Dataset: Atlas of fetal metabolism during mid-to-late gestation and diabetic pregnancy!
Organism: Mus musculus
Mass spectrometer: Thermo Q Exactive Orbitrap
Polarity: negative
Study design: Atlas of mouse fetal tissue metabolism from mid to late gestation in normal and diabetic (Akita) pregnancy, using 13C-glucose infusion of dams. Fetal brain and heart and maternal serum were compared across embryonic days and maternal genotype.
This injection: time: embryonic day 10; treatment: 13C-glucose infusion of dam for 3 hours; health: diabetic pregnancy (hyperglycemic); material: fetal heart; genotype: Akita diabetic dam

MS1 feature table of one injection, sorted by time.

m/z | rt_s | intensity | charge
261.0731 | 630 | 5.7e4 | -
88.9646 | 630 | 4.4e4 | -
220.9397 | 630 | 3.3e4 | -
89.0090 | 630 | 3.3e4 | -
246.0621 | 630 | 3.1e4 | -
286.9247 | 630 | 2.9e4 | -
554.1234 | 630 | 2.8e4 | -
203.0557 | 630 | 2.7e4 | -
230.9637 | 630 | 2.0e4 | -
94.9692 | 630 | 1.8e4 | -
230.9182 | 630 | 1.7e4 | -
267.9529 | 634 | 9.6e4 | -
176.9260 | 634 | 8.4e4 | -
183.0278 | 634 | 6.5e4 | -
298.9540 | 634 | 5.8e4 | -
98.9658 | 634 | 5.4e4 | -
182.9964 | 634 | 5.3e4 | -
88.9955 | 634 | 4.8e4 | -
79.9556 | 634 | 4.6e4 | -
247.0574 | 634 | 4.5e4 | -
99.0077 | 634 | 4.0e4 | -
170.9928 | 634 | 3.4e4 | -
186.9552 | 634 | 2.4e4 | -
204.9984 | 634 | 2.2e4 | -
180.9808 | 634 | 2.2e4 | -
159.0657 | 634 | 1.8e4 | -
269.2126 | 634 | 1.2e4 | -
452.8766 | 634 | 1.2e4 | -
195.9265 | 637 | 2.9e5 | -
254.9040 | 637 | 1.3e5 | -
236.9380 | 637 | 1.1e5 | -
182.9887 | 637 | 1.0e5 | -
406.0150 | 637 | 9.7e4 | -
330.8420 | 637 | 9.5e4 | -
96.9839 | 637 | 7.9e4 | -
412.8410 | 637 | 6.1e4 | -
194.9646 | 637 | 5.8e4 | -
96.9549 | 637 | 4.5e4 | -
316.8721 | 637 | 4.4e4 | -
338.8545 | 637 | 3.9e4 | -
